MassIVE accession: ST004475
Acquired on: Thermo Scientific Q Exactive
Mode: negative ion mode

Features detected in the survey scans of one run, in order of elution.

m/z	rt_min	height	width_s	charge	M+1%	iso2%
337.044	3.15	1.7e5	5	-	-	-
259.073	3.15	1.6e5	14	-	-	-
319.094	3.15	1.5e5	13	-	-	-
201.113	3.15	1.4e5	9	-	-	-
173.057	3.15	1.3e5	6	-	-	-
245.103	3.15	1.2e5	28	-	-	-
173.093	3.15	9.8e4	5	-	-	-
238.088	3.15	8.1e4	7	-	-	-
229.108	3.15	7.6e4	10	-	-	-
182.997	3.15	7.4e4	7	-	-	-
149.045	3.15	7.2e4	8	-	-	-
250.068	3.15	7.1e4	5	-	-	-
349.081	3.15	6.8e4	5	-	-	-
276.054	3.15	6.1e4	6	-	-	-
279.094	3.15	5.9e4	5	-	-	-
199.061	3.15	5.8e4	8	-	-	-
230.103	3.15	5.3e4	11	-	-	-
196.073	3.15	5.2e4	9	-	-	-
149.061	3.15	5.1e4	126	-	-	-
475.190	3.15	5.0e4	5	-	-	-
182.046	3.15	5.0e4	5	-	-	-
229.072	3.15	4.8e4	9	-	-	-
418.001	3.15	4.4e4	5	-	-	-
156.030	3.15	4.4e4	6	-	-	-
321.155	3.15	4.4e4	36	-	-	-
163.061	3.15	4.3e4	10	-	-	-
157.014	3.15	4.3e4	6	-	-	-
497.172	3.15	4.2e4	9	-	-	-
287.114	3.15	4.1e4	9	-	-	-
286.141	3.15	4.0e4	4	-	-	-
319.140	3.15	3.9e4	15	-	-	-
245.066	3.15	3.6e4	8	-	-	-
310.996	3.15	3.5e4	9	-	-	-
197.082	3.15	3.5e4	45	-	-	-
274.112	3.15	3.5e4	5	-	-	-
155.035	3.15	3.3e4	67	-	-	-
294.094	3.15	3.3e4	2	-	-	-
172.025	3.15	3.2e4	4	-	-	-
531.084	3.15	3.2e4	7	-	-	-
315.181	3.15	3.1e4	22	-	-	-
333.043	3.15	3.1e4	5	-	-	-
252.055	3.16	3.0e5	5	-	-	-
249.022	3.16	2.6e5	6	-	-	-
219.087	3.16	2.4e5	6	-	-	-
125.007	3.16	2.3e5	8	-	-	-
173.045	3.16	2.1e5	32	-	-	-
231.087	3.16	1.7e5	15	-	-	-
278.070	3.16	1.7e5	5	-	-	-
184.958	3.16	1.4e5	7	-	-	-
127.077	3.16	1.4e5	8	-	-	-
350.109	3.16	1.3e5	7	-	-	-
221.067	3.16	1.3e5	5	-	-	-
203.092	3.16	1.3e5	14	-	-	-
233.103	3.16	1.2e5	14	-	-	-
263.113	3.16	1.2e5	6	-	-	-
181.014	3.16	1.1e5	8	-	-	-
217.108	3.16	1.1e5	12	-	-	-
200.020	3.16	1.1e5	5	-	-	-
150.023	3.16	1.0e5	7	-	-	-
125.004	3.16	9.8e4	9	-	-	-
249.098	3.16	9.6e4	6	-	-	-
147.030	3.16	9.2e4	36	-	-	-
527.133	3.16	8.8e4	4	-	-	-
215.056	3.16	8.4e4	7	-	-	-
360.071	3.16	8.3e4	5	-	-	-
289.129	3.16	8.1e4	46	-	-	-
213.077	3.16	8.0e4	26	-	-	-
133.014	3.16	7.0e4	7	-	-	-
199.038	3.16	6.8e4	5	-	-	-
168.981	3.16	6.3e4	6	-	-	-
247.082	3.16	5.8e4	7	-	-	-
250.039	3.16	5.8e4	5	-	-	-
235.082	3.16	5.8e4	7	-	-	-
121.972	3.16	5.8e4	8	-	-	-
247.119	3.16	5.6e4	38	-	-	-
200.986	3.16	5.5e4	7	-	-	-
215.067	3.16	5.4e4	5	-	-	-
177.040	3.16	5.0e4	10	-	-	-
262.003	3.16	5.0e4	3	-	-	-
167.046	3.16	4.7e4	3	-	-	-
81.953	3.16	4.1e4	12	-	-	-
206.049	3.16	4.0e4	3	-	-	-
170.046	3.16	3.9e4	8	-	-	-
227.092	3.16	3.5e4	24	-	-	-
195.033	3.16	3.2e4	4	-	-	-
273.000	3.16	3.2e4	9	-	-	-
187.061	3.17	3.0e5	11	-	-	-
96.960	3.17	2.6e5	8	-	-	-
122.976	3.17	2.5e5	8	-	-	-
99.006	3.17	2.1e5	17	-	-	-
154.966	3.17	2.0e5	5	-	-	-
105.019	3.17	1.4e5	11	-	-	-
207.956	3.17	9.3e4	6	-	-	-
201.040	3.17	8.4e4	7	-	-	-
179.056	3.17	7.7e4	9	-	-	-
130.023	3.17	7.6e4	9	-	-	-
239.023	3.17	5.6e4	5	-	-	-
199.969	3.17	5.4e4	6	-	-	-
185.045	3.17	4.8e4	15	-	-	-
121.072	3.17	4.8e4	39	-	-	-
113.036	3.17	4.2e4	16	-	-	-
243.087	3.17	4.0e4	7	-	-	-
233.067	3.17	3.9e4	9	-	-	-
139.051	3.17	3.7e4	27	-	-	-
207.030	3.17	3.5e4	2	-	-	-
137.987	3.17	3.1e4	5	-	-	-
71.013	3.18	2.5e5	8	-	-	-
185.082	3.18	2.1e5	150	-	-	-
189.077	3.18	1.9e5	9	-	-	-
157.050	3.18	1.8e5	27	-	-	-
124.991	3.18	9.0e4	7	-	-	-
106.981	3.18	8.7e4	9	-	-	-
261.098	3.18	7.1e4	6	-	-	-
191.056	3.18	5.8e4	23	-	-	-
166.018	3.18	4.1e4	10	-	-	-
201.077	3.19	2.1e5	15	-	-	-
136.892	3.19	1.5e5	14	-	-	-
217.072	3.19	1.0e5	9	-	-	-
143.035	3.19	8.9e4	20	-	-	-
273.098	3.19	4.4e4	15	-	-	-
167.002	3.19	4.3e4	7	-	-	-
257.103	3.19	4.1e4	17	-	-	-
259.082	3.19	3.4e4	7	-	-	-
196.025	3.19	3.2e4	5	-	-	-
303.108	3.19	2.9e4	5	-	-	-
173.082	3.20	3.4e5	11	-	-	-
238.039	3.20	2.1e5	7	-	-	-
175.061	3.20	1.9e5	31	-	-	-
203.056	3.20	9.4e4	12	-	-	-
80.965	3.20	6.4e4	10	-	-	-
125.061	3.20	5.4e4	33	-	-	-
210.008	3.20	5.4e4	7	-	-	-
141.092	3.20	3.9e4	90	-	-	-
162.982	3.20	3.8e4	15	-	-	-
187.107	3.20	3.4e4	117	-	-	-
287.150	3.20	3.4e4	69	-	-	-
231.081	3.20	3.2e4	5	-	-	-
158.009	3.21	1.1e5	13	-	-	-
194.997	3.21	4.6e4	8	-	-	-
206.075	3.21	4.4e4	10	-	-	-
164.000	3.21	3.3e4	14	-	-	-
245.139	3.21	3.2e4	39	-	-	-
327.181	3.21	3.1e4	43	-	-	-
113.989	3.21	3.0e4	68	-	-	-
99.020	3.21	2.9e4	68	-	-	-
132.094	3.22	9.9e4	32	-	-	-
147.019	3.22	6.0e4	13	-	-	-
95.980	3.22	5.1e4	30	-	-	-
83.001	3.22	4.3e4	7	-	-	-
225.023	3.22	3.6e4	8	-	-	-
115.921	3.22	3.6e4	31	-	-	-
265.083	3.23	1.2e5	10	-	-	-
182.009	3.23	4.0e4	18	-	-	-
220.028	3.23	3.9e4	15	-	-	-
96.977	3.23	3.3e4	46	-	-	-
138.971	3.24	1.1e5	14	-	-	-
76.970	3.24	7.8e4	41	-	-	-
135.895	3.24	5.2e4	14	-	-	-
371.020	3.24	3.5e4	8	-	-	-
136.017	3.25	7.3e4	178	-	-	-
139.040	3.25	3.4e4	135	-	-	-
295.264	3.25	3.3e4	63	-	-	-
154.991	3.25	3.2e4	11	-	-	-
248.973	3.25	3.1e4	10	-	-	-
131.084	3.26	1.6e5	33	-	-	-
281.248	3.26	1.1e5	103	-	-	-
211.134	3.26	5.3e4	111	-	-	-
180.033	3.26	5.1e4	27	-	-	-
271.228	3.26	4.7e4	108	-	-	-
80.917	3.26	4.0e4	120	-	-	-
253.086	3.27	2.7e5	17	-	-	-
326.188	3.27	7.7e4	36	-	-	-
184.025	3.27	6.1e4	13	-	-	-
250.145	3.27	4.0e4	85	-	-	-
83.050	3.27	3.7e4	4	-	-	-
242.078	3.27	3.4e4	17	-	-	-
269.139	3.27	3.0e4	33	-	-	-
229.992	3.27	3.0e4	12	-	-	-
131.035	3.28	2.9e5	69	-	-	-
256.236	3.28	2.7e5	113	-	-	-
297.153	3.28	2.4e5	57	-	-	-
126.056	3.28	1.7e5	178	-	-	-
226.075	3.28	1.2e5	26	-	-	-
246.005	3.28	1.1e5	8	-	-	-
156.998	3.28	8.9e4	69	-	-	-
181.135	3.28	7.3e4	150	-	-	-
86.025	3.28	5.2e4	43	-	-	-
110.036	3.28	4.9e4	98	-	-	-
200.174	3.28	3.8e4	61	-	-	-
118.023	3.28	3.5e4	27	-	-	-
115.077	3.29	2.6e5	100	-	-	-
82.030	3.29	1.4e5	70	-	-	-
114.936	3.29	1.1e5	2	-	-	-
181.966	3.29	8.0e4	38	-	-	-
302.928	3.29	3.2e4	11	-	-	-
125.024	3.29	2.8e4	9	-	-	-
280.957	3.29	2.8e4	32	-	-	-
141.071	3.30	1.2e5	7	-	-	-
140.035	3.30	1.1e5	19	-	-	-
140.964	3.30	9.9e4	8	-	-	-
96.046	3.30	5.8e4	18	-	-	-
196.011	3.30	4.8e4	24	-	-	-
144.959	3.30	3.9e4	6	-	-	-
91.030	3.30	2.9e4	68	-	-	-
139.020	3.30	2.8e4	61	-	-	-
101.061	3.31	1.9e5	79	-	-	-
194.906	3.31	8.8e4	32	-	-	-
136.991	3.31	7.5e4	107	-	-	-
72.009	3.31	3.5e4	61	-	-	-
242.961	3.31	2.9e4	14	-	-	-
171.139	3.32	2.0e5	121	-	-	-
131.071	3.32	1.6e5	80	-	-	-
430.390	3.32	7.8e4	70	-	-	-
402.359	3.32	5.0e4	56	-	-	-
170.080	3.32	3.6e4	24	-	-	-
313.165	3.32	3.6e4	44	-	-	-
519.347	3.32	3.4e4	56	-	-	-
295.050	3.32	2.8e4	16	-	-	-
221.155	3.32	2.8e4	8	-	-	-
254.090	3.32	2.7e4	13	-	-	-
94.030	3.33	7.1e4	34	-	-	-
202.072	3.33	5.8e4	24	-	-	-
119.947	3.33	4.7e4	25	-	-	-
166.984	3.33	3.3e4	65	-	-	-
156.001	3.34	1.3e5	74	-	-	-
298.156	3.34	4.4e4	49	-	-	-
83.050	3.34	3.1e4	11	-	-	-
112.052	3.35	3.3e4	29	-	-	-
132.092	3.36	1.9e5	34	-	-	-
156.005	3.36	6.2e4	73	-	-	-
157.006	3.36	3.8e4	53	-	-	-
188.046	3.36	2.9e4	14	-	-	-
206.942	3.37	5.2e4	110	-	-	-
166.996	3.37	4.1e4	13	-	-	-
118.970	3.37	3.1e4	36	-	-	-
241.156	3.37	3.1e4	76	-	-	-
301.217	3.38	8.0e4	33	-	-	-
299.202	3.38	7.8e4	51	1	21	-
254.034	3.38	6.0e4	22	-	-	-
269.248	3.38	3.2e4	68	-	-	-
144.111	3.39	3.0e4	67	-	-	-
294.094	3.39	3.0e4	24	-	-	-
155.063	3.40	3.1e4	42	-	-	-
109.041	3.41	1.3e5	179	-	-	-
83.001	3.41	4.8e4	16	-	-	-
143.108	3.42	2.8e5	112	-	-	-
120.987	3.42	3.3e4	15	-	-	-
283.164	3.42	3.2e4	20	-	-	-
199.170	3.43	2.4e5	85	-	-	-
245.043	3.44	3.2e5	36	-	-	-
348.087	3.44	4.6e4	42	-	-	-
143.991	3.44	3.7e4	33	-	-	-
362.106	3.44	2.9e4	23	-	-	-
131.139	3.45	2.9e4	7	-	-	-
140.964	3.46	1.5e5	8	-	-	-
159.939	3.46	1.1e5	33	-	-	-
124.984	3.46	3.2e4	33	-	-	-
154.940	3.46	3.1e4	65	-	-	-
373.187	3.47	3.0e4	13	-	-	-
393.213	3.47	2.9e4	14	-	-	-
166.994	3.48	2.9e4	67	-	-	-
193.108	3.48	2.8e4	67	-	-	-
105.046	3.49	4.0e4	128	-	-	-
158.072	3.49	3.0e4	66	-	-	-
114.936	3.50	1.3e5	17	-	-	-
87.045	3.51	1.6e5	71	-	-	-
106.041	3.51	1.2e5	48	-	-	-
230.047	3.51	8.4e4	26	-	-	-
255.197	3.51	3.5e4	36	-	-	-
129.092	3.52	1.3e5	94	-	-	-
164.984	3.52	5.9e4	92	-	-	-
213.186	3.52	4.6e4	107	-	-	-
161.936	3.52	4.4e4	40	-	-	-
83.050	3.52	3.3e4	7	-	-	-
172.958	3.53	1.2e5	142	-	-	-
339.200	3.53	7.8e4	48	-	-	-
241.217	3.53	5.1e4	94	-	-	-
227.202	3.55	9.1e4	90	-	-	-
185.155	3.55	6.8e4	111	-	-	-
248.973	3.55	2.9e4	60	-	-	-
297.243	3.57	7.1e4	101	-	-	-
239.129	3.57	2.8e4	14	-	-	-
205.160	3.59	5.3e4	62	-	-	-
295.040	3.59	3.4e4	20	-	-	-
164.058	3.61	7.7e4	16	-	-	-
146.046	3.62	3.5e4	25	-	-	-
277.084	3.62	3.2e4	29	-	-	-
130.040	3.64	3.3e5	2	-	-	-
141.071	3.64	1.6e5	2	-	-	-
124.052	3.64	1.0e5	7	-	-	-
246.981	3.68	3.0e4	18	-	-	-
130.135	3.69	2.9e5	13	-	-	-
130.135	3.70	2.8e5	5	-	-	-
130.040	3.70	2.2e5	6	-	-	-
141.071	3.70	1.7e5	3	-	-	-
140.964	3.70	1.3e5	5	-	-	-
177.092	3.76	4.5e4	137	-	-	-
165.034	3.77	1.0e5	28	-	-	-
182.921	3.78	3.5e4	5	-	-	-
124.052	3.79	1.2e5	5	-	-	-
311.975	3.79	3.4e4	14	-	-	-
139.015	3.80	3.0e4	36	-	-	-
141.070	3.83	1.8e5	14	-	-	-
310.996	3.83	4.8e4	35	-	-	-
187.003	3.83	4.2e4	12	-	-	-
341.979	3.85	3.6e4	8	-	-	-
646.048	3.85	3.1e4	6	-	-	-
150.023	3.86	1.5e5	10	-	-	-
273.000	3.86	7.8e4	23	-	-	-
353.007	3.86	3.5e4	31	-	-	-
119.050	3.87	8.4e4	29	-	-	-
81.953	3.87	8.0e4	13	-	-	-
419.957	3.87	4.6e4	9	-	-	-
564.997	3.87	4.4e4	16	-	-	-
80.965	3.87	3.1e4	19	-	-	-
401.946	3.87	2.9e4	5	-	-	-
151.061	3.87	2.9e4	44	-	-	-
125.007	3.88	3.3e5	14	-	-	-
521.033	3.89	6.9e4	10	-	-	-
499.051	3.89	5.2e4	8	-	-	-
187.072	3.89	4.7e4	11	-	-	-
158.127	3.89	3.7e4	71	-	-	-
78.919	3.89	3.5e4	99	-	-	-
140.963	3.90	1.9e5	14	-	-	-
125.004	3.90	1.5e5	14	-	-	-
163.040	3.90	7.5e4	43	-	-	-
127.007	3.90	4.3e4	13	-	-	-
164.035	3.91	2.7e5	42	-	-	-
176.093	3.91	1.2e5	23	-	-	-
106.981	3.91	1.2e5	16	-	-	-
543.015	3.91	5.4e4	12	-	-	-
418.001	3.91	1.0e5	18	-	-	-
120.980	3.91	5.2e4	14	-	-	-
137.987	3.91	4.2e4	17	-	-	-
130.135	3.92	9.3e4	5	-	-	-
286.978	3.92	2.9e4	19	-	-	-
180.030	3.93	1.1e5	44	-	-	-
122.025	3.93	7.5e4	62	-	-	-
83.050	3.93	3.1e4	4	-	-	-
130.040	3.94	8.5e4	7	-	-	-
162.982	3.95	2.9e4	50	-	-	-
105.961	3.96	5.2e4	158	-	-	-
208.025	3.96	4.9e4	40	-	-	-
183.005	3.97	3.1e5	41	1	7	-
262.070	3.98	7.6e4	41	-	-	-
180.144	4.00	3.6e4	28	-	-	-
327.063	4.01	5.5e4	25	-	-	-
376.968	4.03	2.8e4	36	-	-	-
211.000	4.06	1.4e5	36	-	-	-
83.001	4.06	5.2e4	17	-	-	-
83.050	4.06	3.9e4	3	-	-	-
114.936	4.10	1.4e5	32	-	-	-
168.013	4.10	4.7e4	34	-	-	-
246.003	4.10	3.4e4	47	-	-	-
130.135	4.11	4.7e4	13	-	-	-
120.035	4.13	6.3e4	108	-	-	-
140.964	4.15	2.5e5	8	-	-	-
116.032	4.18	8.6e4	8	-	-	-
120.987	4.18	3.4e4	8	-	-	-
148.906	4.19	8.7e4	18	-	-	-
182.920	4.20	4.2e4	8	-	-	-
160.935	4.23	3.3e5	62	-	-	-
142.925	4.23	3.7e4	28	-	-	-
83.050	4.23	3.1e4	5	-	-	-
140.963	4.24	2.7e5	8	-	-	-
182.921	4.24	1.2e5	10	-	-	-
226.019	4.26	4.7e4	23	-	-	-
163.988	4.26	3.0e4	87	-	-	-
118.005	4.26	2.9e4	69	-	-	-
269.964	4.26	2.8e4	21	-	-	-
142.998	4.27	4.2e4	4	-	-	-
124.905	4.28	2.7e4	13	-	-	-
222.016	4.29	2.5e5	33	-	-	-
148.906	4.29	1.2e5	5	-	-	-
210.016	4.29	7.2e4	23	-	-	-
226.012	4.29	4.5e4	18	-	-	-
163.015	4.29	3.8e4	44	-	-	-
253.031	4.30	9.6e4	31	-	-	-
141.071	4.32	1.9e5	4	-	-	-
116.112	4.32	1.3e5	4	-	-	-
142.998	4.32	3.9e4	17	-	-	-
213.015	4.33	6.2e4	30	-	-	-
224.031	4.33	4.2e4	14	-	-	-
166.014	4.34	2.2e5	44	-	-	-
138.020	4.35	2.9e5	178	-	-	-
141.070	4.35	2.7e5	19	-	-	-
98.949	4.35	4.7e4	59	-	-	-
165.038	4.36	1.9e5	55	-	-	-
148.906	4.36	1.5e5	6	-	-	-
120.980	4.36	5.7e4	17	-	-	-
120.018	4.36	3.9e4	20	-	-	-
164.042	4.37	7.5e4	57	-	-	-
152.035	4.37	4.2e4	59	-	-	-
118.030	4.37	3.8e4	54	-	-	-
123.963	4.38	3.3e5	9	-	-	-
123.057	4.38	1.2e5	125	-	-	-
191.020	4.38	9.5e4	32	-	-	-
146.025	4.38	7.5e4	81	-	-	-
122.061	4.38	5.9e4	18	-	-	-
426.198	4.38	4.9e4	18	-	-	-
